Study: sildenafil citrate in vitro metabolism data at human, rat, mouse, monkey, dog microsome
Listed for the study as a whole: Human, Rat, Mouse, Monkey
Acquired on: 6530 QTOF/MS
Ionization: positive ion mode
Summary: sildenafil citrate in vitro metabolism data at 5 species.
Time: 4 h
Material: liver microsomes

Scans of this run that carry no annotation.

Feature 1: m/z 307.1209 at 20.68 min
#m/z,relative abundance
217.0505,1.000
161.0607,0.672
202.0260,0.344
174.0319,0.272
133.0673,0.265
146.0365,0.250
118.0435,0.207
218.0518,0.192
160.0474,0.132
171.0447,0.111
229.0491,0.103
162.0658,0.094
189.0525,0.093
203.0311,0.084
184.8979,0.082
145.0625,0.077
131.0461,0.061
175.9195,0.059
147.0348,0.058
199.9287,0.054
106.0795,0.052
190.0613,0.050
103.0565,0.050
134.0040,0.047
214.0337,0.046
121.0460,0.046
142.9451,0.040
219.0571,0.038
175.0417,0.038
170.0552,0.037
146.0927,0.030
202.9091,0.030
134.0670,0.030
172.9324,0.029
219.7843,0.026
264.1270,0.026

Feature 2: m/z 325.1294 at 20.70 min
#m/z,relative abundance
202.9113,1.000
132.9300,0.381
124.0812,0.300
210.8811,0.271
130.9095,0.267
139.9085,0.262
135.1783,0.261
126.8816,0.237
220.9129,0.190
246.0800,0.178
136.9198,0.157
136.0810,0.156
127.8721,0.156
138.9584,0.148
245.0885,0.116
278.7559,0.112
115.0297,0.103
128.9566,0.098
270.1783,0.097
107.0803,0.088
138.0040,0.086
187.0652,0.056
199.8096,0.050
306.2220,0.046
250.1946,0.045
219.8811,0.044
202.7631,0.043
171.1919,0.042
299.3047,0.042
221.0638,0.039
280.9013,0.038
130.9527,0.038
251.0688,0.038
176.0396,0.036
251.2043,0.035

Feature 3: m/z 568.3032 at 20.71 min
#m/z,relative abundance
102.0612,1.000
152.0818,0.737
307.1148,0.643
156.9602,0.492
498.2230,0.454
352.7920,0.407
100.0474,0.385
347.0385,0.323
100.0213,0.289
391.8160,0.266
183.9627,0.242
215.0881,0.241
357.1677,0.223
404.8093,0.212
120.0819,0.210
383.1225,0.178
568.3047,0.176
433.3024,0.169
273.1261,0.152
359.8415,0.147
339.9734,0.143
467.0230,0.096
351.2026,0.092
294.8503,0.086
137.9566,0.086
198.8345,0.086
273.1664,0.085
400.9565,0.075
404.8979,0.075
178.1703,0.075
165.2084,0.073
206.1434,0.073
534.7631,0.067

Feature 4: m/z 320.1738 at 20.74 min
#m/z,relative abundance
100.0494,1.000
186.9429,0.384
125.0634,0.246
144.9146,0.237
140.9531,0.225
158.9563,0.214
153.0183,0.206
138.9637,0.190
181.9552,0.189
101.0595,0.157
202.9071,0.151
111.8926,0.139
257.8664,0.137
140.9138,0.134
244.9673,0.113
193.9458,0.105
220.9148,0.105
203.8864,0.083
169.0677,0.079
211.1271,0.076
108.9676,0.073
235.9130,0.058
193.0912,0.058
287.9409,0.055
220.8197,0.055
233.0787,0.054
180.9303,0.050
188.9313,0.050
100.9657,0.049
100.1250,0.048
187.0617,0.032
159.8746,0.032
184.9018,0.032
281.2303,0.029
160.9109,0.029

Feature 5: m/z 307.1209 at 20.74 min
#m/z,relative abundance
217.0545,1.000
202.0266,0.496
161.0590,0.481
133.0665,0.388
189.0544,0.248
103.0563,0.241
202.9095,0.195
174.0334,0.183
131.0482,0.173
146.0409,0.127
215.0681,0.125
218.0569,0.118
134.0022,0.118
220.9292,0.111
128.9454,0.110
203.0300,0.096
118.0424,0.095
191.0535,0.095
214.0300,0.092
162.0643,0.086
271.0998,0.086
133.0270,0.085
152.9230,0.080
147.9002,0.071
106.0065,0.064
134.0673,0.063
119.0134,0.058
171.0395,0.058
150.9783,0.052
160.9110,0.051
129.0309,0.050
140.9515,0.049
188.0503,0.046
204.0409,0.045
211.1121,0.042
141.9202,0.041

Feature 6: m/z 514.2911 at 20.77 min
#m/z,relative abundance
461.1995,1.000
255.8854,0.770
147.0824,0.768
488.2351,0.736
367.1448,0.721
120.0817,0.648
117.0589,0.434
216.9311,0.330
383.0783,0.328
276.8986,0.297
368.9141,0.292
100.0419,0.281
290.0972,0.271
191.8751,0.257
462.7968,0.237
322.9847,0.203
481.7337,0.188
449.3934,0.169
307.1270,0.158
511.0921,0.153
185.2124,0.149
456.2560,0.144
376.1917,0.141
214.2011,0.141
212.8651,0.135
428.4078,0.134
503.5494,0.134

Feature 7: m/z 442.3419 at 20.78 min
#m/z,relative abundance
123.0797,1.000
384.2064,0.845
270.9237,0.817
285.7924,0.621
216.9529,0.493
336.8565,0.473
348.8442,0.304
262.8841,0.258
307.8153,0.198
332.2678,0.187
320.8748,0.180
228.8247,0.169
324.9257,0.158
333.8305,0.130
117.8431,0.128
320.8422,0.113
123.1196,0.109
297.0836,0.098
162.1655,0.097
423.5055,0.096
321.8440,0.091
295.8408,0.090
299.9168,0.085
389.0987,0.083
100.9129,0.080
116.8510,0.079
197.9179,0.079
383.2636,0.079
144.1853,0.075

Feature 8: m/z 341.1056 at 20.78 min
#m/z,relative abundance
202.9024,1.000
196.9065,0.365
110.1048,0.345
100.9310,0.228
208.9446,0.225
246.8781,0.203
221.1702,0.166
136.9375,0.161
119.0816,0.153
184.8955,0.147
220.9217,0.139
174.9737,0.128
228.1121,0.118
126.8766,0.102
131.9369,0.096
153.1434,0.084
150.9206,0.071
187.1824,0.071
203.0158,0.070
334.3048,0.063
307.0052,0.060
113.0582,0.057
204.8059,0.057
250.2531,0.057
167.8530,0.057
198.0428,0.053
112.9488,0.051
186.0225,0.051

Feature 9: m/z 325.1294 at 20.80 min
#m/z,relative abundance
202.9106,1.000
156.9498,0.320
166.9466,0.319
208.9279,0.235
130.9524,0.221
178.9741,0.201
122.9586,0.197
140.9535,0.165
172.9309,0.150
179.1346,0.134
164.9374,0.091
202.9879,0.089
145.1168,0.083
109.0090,0.081
151.0544,0.073
124.0854,0.072
155.8816,0.071
137.0248,0.064
256.7704,0.053
140.8771,0.053
252.8864,0.047
139.9213,0.046
205.7602,0.046
289.1334,0.045
201.9421,0.044
140.0868,0.043
140.1080,0.040
210.0907,0.039
287.0584,0.039

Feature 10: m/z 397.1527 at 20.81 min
#m/z,relative abundance
181.0108,1.000
202.9053,0.661
160.0610,0.609
172.8629,0.515
150.9627,0.415
235.0433,0.393
242.9183,0.373
123.0782,0.361
188.9370,0.324
174.8978,0.304
246.9377,0.280
175.8985,0.193
364.2222,0.128
276.9223,0.122
276.8747,0.117
392.6905,0.112
174.9336,0.111
265.8626,0.103
198.9174,0.101
344.7626,0.096
202.9680,0.093
167.7945,0.091
225.7638,0.091
277.9473,0.091
181.1707,0.088
288.7122,0.088
325.0958,0.082
176.1328,0.081
210.8048,0.081

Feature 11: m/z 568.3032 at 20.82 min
#m/z,relative abundance
100.0491,1.000
113.0240,0.874
171.0642,0.841
236.0805,0.656
133.0819,0.531
336.8615,0.528
257.8719,0.481
332.9701,0.472
359.7736,0.380
201.1286,0.359
100.0072,0.323
380.7834,0.320
354.9761,0.307
288.2934,0.220
134.0047,0.190
378.7609,0.175
282.9128,0.149
297.9087,0.139
209.8649,0.107
100.9952,0.098
338.3884,0.098
492.5062,0.098
268.1565,0.096
433.8487,0.091
308.2193,0.089
449.1583,0.088
287.1310,0.087
553.8270,0.085
306.9706,0.082
413.3113,0.082
220.0320,0.081
367.0235,0.080
566.7664,0.073
281.1622,0.072
302.3488,0.072
308.2660,0.072

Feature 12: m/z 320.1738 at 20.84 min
#m/z,relative abundance
202.9074,1.000
100.0475,0.921
125.0618,0.422
182.9006,0.377
158.9581,0.361
110.9623,0.350
124.9451,0.331
203.0247,0.281
131.9462,0.259
224.8736,0.224
143.0537,0.212
106.9487,0.211
102.9433,0.187
151.9966,0.176
244.8773,0.171
117.0028,0.162
199.9338,0.157
206.9036,0.142
187.9289,0.135
142.9497,0.114
126.9516,0.110
114.9900,0.106
127.8818,0.105
106.9874,0.096
203.0685,0.091
125.0215,0.081
163.0642,0.077
162.0015,0.055
155.0326,0.055
211.9881,0.050
208.8066,0.050
142.0461,0.050
254.2367,0.047
293.1551,0.047
197.0652,0.046

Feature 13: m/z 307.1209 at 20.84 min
#m/z,relative abundance
217.0539,1.000
161.0603,0.658
146.0391,0.524
202.0280,0.438
190.0603,0.282
218.0553,0.223
118.0455,0.210
133.0634,0.198
189.0570,0.186
134.0015,0.180
184.9018,0.178
174.0291,0.172
115.0578,0.170
219.0614,0.156
228.9987,0.156
202.9108,0.148
145.0606,0.143
121.0268,0.117
101.0590,0.113
146.9614,0.108
105.0692,0.104
103.0536,0.099
203.0312,0.092
133.9006,0.088
229.0489,0.082
200.0392,0.080
132.0562,0.074
214.0231,0.074
198.0665,0.073
162.0667,0.071
231.8977,0.061
126.9810,0.055
173.0642,0.054
132.9600,0.053
159.9129,0.051
186.0274,0.051

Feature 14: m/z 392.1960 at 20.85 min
#m/z,relative abundance
100.0475,1.000
214.8965,0.844
146.9764,0.428
258.8630,0.330
251.0199,0.296
248.0860,0.238
294.9404,0.235
196.9192,0.232
197.9305,0.232
135.0784,0.200
267.0921,0.163
139.0492,0.150
136.0634,0.145
100.9780,0.144
173.0794,0.133
155.0242,0.133
189.9440,0.119
101.9841,0.116
294.9843,0.101
252.1512,0.094
300.8896,0.089
155.9263,0.088
136.9402,0.088
292.8507,0.084
240.8406,0.082
103.0235,0.075
238.8731,0.071
254.2598,0.070
163.8611,0.067
256.2571,0.065
281.1165,0.058
178.0069,0.057
147.1179,0.056
158.0714,0.051
133.8505,0.050

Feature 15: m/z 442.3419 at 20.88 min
#m/z,relative abundance
318.0486,1.000
107.0527,0.992
173.0564,0.928
290.8538,0.630
224.9114,0.564
350.8520,0.499
109.0635,0.293
310.7347,0.219
266.0526,0.218
314.3225,0.212
283.2420,0.174
301.0762,0.170
245.1868,0.166
272.9561,0.161
171.9692,0.136
341.0461,0.121
255.0655,0.110
246.2489,0.109
343.9424,0.105
169.2211,0.102
414.3632,0.099
210.9713,0.098
257.9639,0.097
268.8517,0.097
398.1932,0.094
195.2474,0.089
176.1257,0.088
363.0866,0.088
370.4302,0.086

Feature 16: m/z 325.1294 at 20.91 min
#m/z,relative abundance
202.9167,1.000
165.0974,0.362
112.0181,0.347
171.8592,0.260
220.9236,0.226
195.0175,0.187
139.9138,0.181
262.8944,0.165
200.9235,0.149
232.8656,0.138
132.9190,0.118
108.9667,0.111
184.8999,0.097
111.0465,0.092
272.8192,0.082
176.8628,0.067
240.8134,0.064
178.0525,0.061
245.8000,0.059
125.1301,0.058
197.0416,0.052
160.0837,0.051

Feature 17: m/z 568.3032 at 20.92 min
#m/z,relative abundance
100.0511,1.000
273.1139,0.343
153.0593,0.297
253.1403,0.243
435.2442,0.223
511.2469,0.197
225.1268,0.186
269.1365,0.184
100.0235,0.171
385.8410,0.157
443.8851,0.149
369.1288,0.131
270.1545,0.127
276.2532,0.122
102.1015,0.121
216.0751,0.104
414.9498,0.104
263.1392,0.084
322.9104,0.084
401.8365,0.081
209.0028,0.077
252.9593,0.074
470.8047,0.070
549.1348,0.070
530.9411,0.070
147.1700,0.069
394.7652,0.068
483.2033,0.066
294.0642,0.065
440.1303,0.065

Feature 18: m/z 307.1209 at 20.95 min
#m/z,relative abundance
217.0491,1.000
161.0616,0.563
189.0561,0.481
202.0263,0.360
133.0659,0.260
146.0387,0.231
118.0417,0.181
134.0003,0.165
119.0444,0.127
103.0539,0.108
131.0467,0.105
229.0459,0.099
174.0316,0.097
173.0632,0.096
147.0318,0.087
105.0686,0.078
215.0276,0.078
175.0285,0.073
218.0581,0.069
219.0504,0.068
105.0272,0.064
132.0548,0.056
199.0402,0.052
129.0376,0.050
134.0639,0.050
171.0413,0.049
156.0090,0.047
203.0273,0.045
112.9671,0.041
140.9636,0.037
135.0006,0.035
177.0503,0.033
103.0033,0.033
117.8631,0.031
131.9580,0.031
195.0232,0.031

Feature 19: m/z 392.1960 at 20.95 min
#m/z,relative abundance
100.0495,1.000
128.9324,0.337
136.9259,0.336
136.0575,0.251
154.9711,0.189
274.8392,0.167
153.0625,0.128
260.8908,0.099
186.9373,0.087
138.9654,0.074
202.1224,0.069
172.8578,0.062
259.2065,0.042
136.8728,0.039
275.9175,0.039
189.0632,0.037
100.0929,0.036
246.0200,0.035
299.0425,0.032
133.0174,0.031
268.2842,0.029
216.9129,0.029
201.1896,0.026
237.9037,0.026
272.8759,0.025
343.7165,0.025
253.9060,0.025
174.8740,0.025
132.0373,0.023
292.8532,0.023
312.0281,0.023
346.2468,0.022

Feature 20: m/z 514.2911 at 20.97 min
#m/z,relative abundance
220.9503,1.000
117.0576,0.328
100.0493,0.252
289.8539,0.240
207.1240,0.179
419.8430,0.176
307.8486,0.167
435.7839,0.163
221.1257,0.151
298.8925,0.140
165.0907,0.136
127.0742,0.125
289.1161,0.125
409.8287,0.110
258.9060,0.109
173.0774,0.101
331.8301,0.089
103.1141,0.075
394.8296,0.069
339.8087,0.059
221.0441,0.059
367.8092,0.059
300.8953,0.059
265.1010,0.058
389.3236,0.053
333.2812,0.051
298.2531,0.047
364.9874,0.047
334.1427,0.045
307.9857,0.044
452.4362,0.044
134.0480,0.044
294.9367,0.043
321.8613,0.043
398.1684,0.041
339.8472,0.041

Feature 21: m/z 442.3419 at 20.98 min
#m/z,relative abundance
222.9358,1.000
232.8702,0.566
210.8952,0.458
264.1101,0.384
278.8934,0.355
155.0875,0.327
236.9775,0.314
326.8459,0.297
285.0997,0.268
366.7830,0.258
173.9751,0.256
302.8664,0.256
121.1013,0.234
244.9840,0.215
256.8994,0.166
107.0057,0.166
274.9922,0.163
424.2008,0.144
332.8063,0.109
293.1021,0.101
398.9492,0.095
316.0632,0.085
254.9667,0.083
387.2826,0.079
399.6589,0.079
430.6827,0.077
132.9580,0.075
438.3645,0.075
114.0067,0.071
188.1137,0.068
209.9474,0.067
247.0131,0.067
232.9505,0.066
271.9580,0.066

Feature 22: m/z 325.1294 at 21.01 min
#m/z,relative abundance
202.9089,1.000
155.0831,0.536
155.8926,0.469
178.9164,0.405
122.0585,0.365
297.1423,0.323
150.9591,0.318
161.0525,0.309
191.1089,0.306
111.8804,0.288
194.8798,0.227
174.8872,0.199
148.1313,0.199
184.9051,0.193
140.9050,0.187
220.9159,0.185
135.9570,0.180
121.9970,0.171
169.0996,0.163
244.8788,0.161
194.0726,0.160
160.9644,0.155
200.9232,0.128
177.9098,0.123
164.8778,0.121
203.8489,0.115
126.0443,0.113
204.9487,0.111
265.2802,0.105
208.9206,0.093
169.1265,0.089
126.0840,0.082
176.8835,0.076
257.1196,0.075
228.0323,0.073
150.9964,0.069

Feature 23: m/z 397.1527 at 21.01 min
#m/z,relative abundance
280.8840,1.000
219.0311,0.715
123.0393,0.700
197.0708,0.567
262.8867,0.512
282.8855,0.385
167.0006,0.315
187.0933,0.290
272.8748,0.196
246.8824,0.196
201.9085,0.170
159.2037,0.167
252.9274,0.165
306.3794,0.140
117.0632,0.132
216.9218,0.129
146.9845,0.105
115.0754,0.104
225.7447,0.104
305.3301,0.103
246.9501,0.103
128.0653,0.096
330.3299,0.094
221.9071,0.087
240.9693,0.086
280.7714,0.086
172.8813,0.085
305.1935,0.084
386.0800,0.078
241.0487,0.077
303.2871,0.071
289.3030,0.069
395.3246,0.068
184.9545,0.068
350.8101,0.068

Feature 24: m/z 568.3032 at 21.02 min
#m/z,relative abundance
100.0495,1.000
107.0848,0.605
350.8762,0.359
392.9818,0.353
117.0518,0.288
467.2908,0.276
235.1146,0.259
314.8623,0.258
428.9084,0.225
386.1231,0.198
482.2233,0.185
470.4795,0.164
215.0560,0.132
121.0683,0.127
346.8682,0.106
150.0645,0.097
171.0728,0.095
201.1198,0.095
181.0874,0.081
292.8198,0.080
279.2241,0.076
147.9866,0.074
245.1886,0.074
493.2033,0.060
224.9991,0.059
122.9107,0.059
207.2380,0.058
563.0491,0.054
308.8220,0.053
395.2024,0.053
359.6882,0.053
228.1569,0.051
120.9463,0.050
412.8649,0.049
461.7453,0.049
504.3407,0.048

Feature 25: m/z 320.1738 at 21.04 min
#m/z,relative abundance
202.9098,1.000
121.0617,0.828
100.0497,0.661
117.0695,0.604
135.0492,0.482
220.9210,0.467
196.9676,0.387
286.8668,0.381
214.8887,0.360
149.0203,0.343
242.8872,0.275
140.9558,0.263
187.9819,0.233
180.9281,0.228
124.9540,0.227
201.0937,0.203
180.9668,0.193
176.8882,0.186
259.1344,0.178
183.9879,0.170
130.8397,0.152
141.9662,0.141
115.0267,0.141
109.9688,0.141
161.9128,0.133
115.1248,0.132
113.8661,0.111
109.9973,0.102
261.0523,0.098
175.0468,0.089

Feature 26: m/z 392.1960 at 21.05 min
#m/z,relative abundance
100.0432,1.000
133.0628,0.813
288.9002,0.788
122.0724,0.671
115.0111,0.622
186.0459,0.547
174.8894,0.455
284.8477,0.419
119.0802,0.405
215.0249,0.384
214.8439,0.379
244.9222,0.354
247.0228,0.353
149.0648,0.346
177.9619,0.345
178.0689,0.328
136.9294,0.281
176.8968,0.224
232.8717,0.223
233.0422,0.223
256.8948,0.210
204.8830,0.174
136.0610,0.158
100.1328,0.114
201.0727,0.102
318.9208,0.094
159.9611,0.093
354.7249,0.093
303.9554,0.089
388.4344,0.085
139.8719,0.084
279.8640,0.080
358.2741,0.080
187.1759,0.078
208.0207,0.075
207.0403,0.074

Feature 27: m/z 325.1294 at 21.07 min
#m/z,relative abundance
117.0680,1.000
149.0303,0.526
155.8674,0.504
202.9060,0.455
128.9629,0.431
131.9143,0.430
120.0897,0.421
220.9188,0.369
101.9497,0.351
112.9844,0.321
183.0508,0.295
210.9982,0.267
126.8766,0.236
133.1055,0.215
244.8730,0.195
176.9574,0.184
203.2536,0.178
181.8675,0.171
171.8701,0.152
182.9446,0.145
162.9071,0.124
180.9295,0.119
220.8757,0.114
184.8976,0.113
100.9762,0.111
132.1276,0.085
139.9171,0.079
174.9243,0.074
156.0035,0.073
168.9176,0.070

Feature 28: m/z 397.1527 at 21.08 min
#m/z,relative abundance
115.8859,1.000
217.9312,0.546
220.9217,0.469
212.9737,0.444
280.8597,0.442
102.9748,0.399
260.9084,0.338
189.9207,0.336
154.0849,0.294
265.8722,0.258
216.1101,0.222
209.0960,0.206
211.9173,0.204
221.8958,0.113
326.3555,0.109
143.9621,0.107
356.7376,0.101
121.1040,0.100
376.6699,0.098
294.8992,0.098
297.1476,0.091
144.8139,0.089
365.2585,0.088
387.1991,0.085
176.1557,0.081
361.1643,0.080
218.1052,0.079
273.7451,0.078
215.9872,0.073
116.0387,0.072
224.2273,0.072
252.9052,0.071

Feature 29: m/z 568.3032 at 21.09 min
#m/z,relative abundance
100.0482,1.000
136.0629,0.623
365.0888,0.608
152.0594,0.542
215.0915,0.463
153.0536,0.453
186.1489,0.416
184.0784,0.392
425.0943,0.330
415.0405,0.264
432.0032,0.228
207.2202,0.208
100.1148,0.189
363.8570,0.162
316.8679,0.153
356.9422,0.150
190.1410,0.137
437.1032,0.131
206.0373,0.122
417.8053,0.114
547.5776,0.106
332.9238,0.105
433.7882,0.104
215.1509,0.098
320.6519,0.095
152.0963,0.094
434.1227,0.088
302.0670,0.086
382.7823,0.086
124.8298,0.085
259.8521,0.085
506.8459,0.082
227.7439,0.077
417.0228,0.077
176.9543,0.075
472.1408,0.070

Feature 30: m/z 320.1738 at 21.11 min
#m/z,relative abundance
156.9506,1.000
156.0390,0.765
122.9519,0.562
109.0636,0.557
202.9039,0.536
109.9739,0.435
100.0454,0.420
165.9816,0.368
128.9419,0.325
170.9276,0.263
227.0269,0.246
189.9364,0.232
165.0122,0.221
159.0290,0.215
184.8989,0.215
243.8098,0.188
170.9752,0.181
100.9574,0.171
245.0509,0.156
154.9594,0.106
162.9855,0.105
117.9615,0.093
101.0611,0.090
130.9557,0.089
139.9050,0.083
125.0541,0.083
200.8919,0.082
168.9005,0.082
120.9477,0.068
168.9241,0.066
207.1418,0.060
212.9379,0.056
132.9822,0.056
227.0787,0.051

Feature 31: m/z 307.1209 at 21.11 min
#m/z,relative abundance
217.0521,1.000
202.0277,0.734
161.0621,0.566
146.0372,0.467
189.0547,0.409
118.0423,0.312
132.0599,0.231
202.9093,0.195
133.0664,0.161
229.0506,0.161
160.0535,0.154
132.9345,0.125
143.0525,0.121
165.9121,0.113
116.0648,0.112
174.0357,0.092
163.0318,0.091
119.0110,0.089
244.8725,0.083
120.9533,0.076
210.8727,0.075
184.8955,0.072
230.0559,0.066
112.9666,0.066
130.0411,0.065
175.0329,0.061
117.0537,0.059
163.9283,0.059
158.0367,0.052
124.9424,0.051
133.0268,0.051
177.8807,0.048
115.0527,0.048
203.0306,0.046
231.0600,0.045
100.9287,0.045

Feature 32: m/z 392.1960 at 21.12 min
#m/z,relative abundance
216.8643,1.000
100.0517,0.904
206.9033,0.887
259.9090,0.873
137.0643,0.632
186.9283,0.582
222.9899,0.546
123.0721,0.465
136.0605,0.417
375.8900,0.354
108.0423,0.314
124.9400,0.307
139.1032,0.307
244.8869,0.281
137.0170,0.214
198.9407,0.205
183.0665,0.188
287.7575,0.166
221.8738,0.115
210.0603,0.111
360.3954,0.105
123.1133,0.104
194.8447,0.084
260.1104,0.083
137.1388,0.078
124.9820,0.074
237.0131,0.074

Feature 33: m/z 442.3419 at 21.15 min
#m/z,relative abundance
135.0663,1.000
129.0222,0.533
266.1452,0.511
246.9870,0.448
243.8042,0.419
245.9853,0.395
219.1352,0.385
274.9203,0.356
294.8469,0.302
261.1630,0.276
135.1027,0.239
359.7204,0.184
181.0742,0.184
258.2532,0.164
170.0302,0.147
173.9366,0.142
191.1290,0.136
146.1070,0.134
320.8618,0.134
301.2571,0.110
360.1980,0.103
281.0780,0.097
435.0535,0.094
155.9843,0.094
314.0736,0.093
331.9424,0.092
319.2701,0.092
207.8565,0.092
397.9200,0.084
354.0987,0.083
104.9219,0.083
222.9848,0.082
429.8274,0.082
326.7080,0.082

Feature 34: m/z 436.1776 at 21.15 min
#m/z,relative abundance
283.1224,1.000
369.8511,0.922
166.0992,0.569
296.1222,0.550
299.1095,0.490
240.0970,0.423
365.0905,0.368
170.9458,0.340
236.8639,0.315
301.1110,0.300
254.0699,0.296
119.0599,0.259
241.0938,0.249
155.0804,0.247
257.1399,0.236
144.9321,0.232
213.0462,0.211
143.0018,0.203
224.0782,0.195
284.1331,0.187
420.3078,0.178
367.0943,0.175
293.1470,0.175
253.1040,0.166
377.2264,0.162
312.1584,0.159
215.9458,0.155
269.1453,0.151
141.0590,0.146
287.7919,0.145
327.1424,0.145
282.1148,0.141
226.0851,0.133
255.1199,0.126
265.0922,0.116
304.9011,0.105

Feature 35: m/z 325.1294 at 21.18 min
#m/z,relative abundance
202.9081,1.000
105.0669,0.739
204.9287,0.354
232.8666,0.344
172.8577,0.312
146.9347,0.299
188.9123,0.282
153.8776,0.278
178.9147,0.269
196.9701,0.248
220.9238,0.215
171.8586,0.183
244.8869,0.180
198.0551,0.114
312.0298,0.114
140.0131,0.102
115.8847,0.099
198.8895,0.093
155.8222,0.080
172.1615,0.077
153.1142,0.076
240.8549,0.070
311.7461,0.069
178.9509,0.065
137.1626,0.064
303.0748,0.057
290.1518,0.053
284.1206,0.053
296.7157,0.053
237.1163,0.053

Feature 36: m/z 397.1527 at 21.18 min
#m/z,relative abundance
160.9181,1.000
179.0343,0.796
214.8790,0.591
232.1026,0.572
325.1312,0.479
113.9640,0.442
217.0043,0.372
228.9054,0.308
113.1071,0.299
220.9145,0.294
179.8806,0.284
168.9960,0.281
136.0689,0.217
322.8479,0.198
234.9078,0.162
164.9694,0.113
216.9495,0.112
183.8196,0.104
195.2448,0.103
123.0469,0.098
270.8657,0.097
164.0842,0.094
278.0714,0.094
183.0625,0.088
232.8618,0.087
236.8573,0.086
387.0495,0.084
100.9670,0.077
244.1246,0.076
204.8140,0.075
231.1366,0.075
275.1421,0.071
366.6519,0.071

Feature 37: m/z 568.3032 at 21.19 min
#m/z,relative abundance
100.0497,1.000
197.0763,0.636
250.9407,0.492
120.0387,0.400
129.0988,0.357
179.0907,0.271
279.9429,0.241
237.1087,0.228
415.9213,0.227
100.0803,0.211
496.2573,0.172
361.9605,0.148
112.0506,0.148
342.0902,0.146
462.8786,0.122
454.2321,0.113
525.3641,0.111
436.7932,0.111
389.4788,0.087
434.8617,0.085
182.0852,0.074
365.9687,0.069
449.7292,0.068
408.9219,0.067
279.9926,0.063
236.9339,0.063
269.0613,0.060
417.7731,0.057
195.2397,0.056
503.0746,0.054
147.8291,0.053
421.2462,0.048
367.9438,0.047
378.8264,0.046
332.8935,0.046
108.0039,0.046

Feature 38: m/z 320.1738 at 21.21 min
#m/z,relative abundance
100.0445,1.000
125.0572,0.354
165.9678,0.283
187.9059,0.241
121.0615,0.240
182.9026,0.179
165.0502,0.167
132.9222,0.166
264.8771,0.163
178.9969,0.158
190.9520,0.148
170.1031,0.145
159.9017,0.139
139.0051,0.119
160.9116,0.117
161.0598,0.104
260.8555,0.103
154.9364,0.102
220.9140,0.101
132.9631,0.098
114.9476,0.095
111.0140,0.085
112.9715,0.084
204.0599,0.076
176.9263,0.059
100.0117,0.051
232.0036,0.045
202.9110,0.045
177.0532,0.041
156.8729,0.036
245.8359,0.035
270.8876,0.033
235.9011,0.033
221.0320,0.032
152.8027,0.031

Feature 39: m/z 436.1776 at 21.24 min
#m/z,relative abundance
283.1228,1.000
284.1269,0.456
136.0483,0.376
255.1286,0.280
254.0878,0.262
166.1000,0.232
267.1051,0.219
299.1146,0.197
156.0792,0.192
297.1328,0.189
260.8952,0.168
177.0815,0.148
186.0668,0.140
197.0743,0.117
212.0516,0.110
257.8444,0.103
121.0434,0.102
132.9024,0.101
152.9935,0.098
215.0351,0.097
217.0496,0.095
240.0943,0.091
213.0724,0.087
206.8753,0.084
241.1457,0.081
200.9447,0.073
278.1057,0.072
283.6922,0.070
186.9001,0.063
238.9322,0.059
130.0678,0.052
377.1244,0.047
365.1196,0.046
299.7924,0.045
215.8804,0.045
158.9060,0.042

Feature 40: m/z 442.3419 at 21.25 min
#m/z,relative abundance
244.9074,1.000
166.9465,0.683
266.9086,0.554
238.8569,0.491
173.0686,0.348
216.9392,0.322
189.0353,0.315
369.1567,0.236
181.8922,0.235
340.7197,0.206
235.8476,0.203
179.0141,0.190
299.3684,0.178
216.9787,0.174
267.0210,0.164
155.9466,0.160
255.0485,0.160
355.7891,0.124
310.9986,0.113
317.0753,0.113
360.8542,0.105
271.2788,0.103
346.8422,0.087
328.9574,0.086
325.0458,0.086
205.8731,0.078
164.9195,0.078
380.0286,0.078
331.8503,0.069
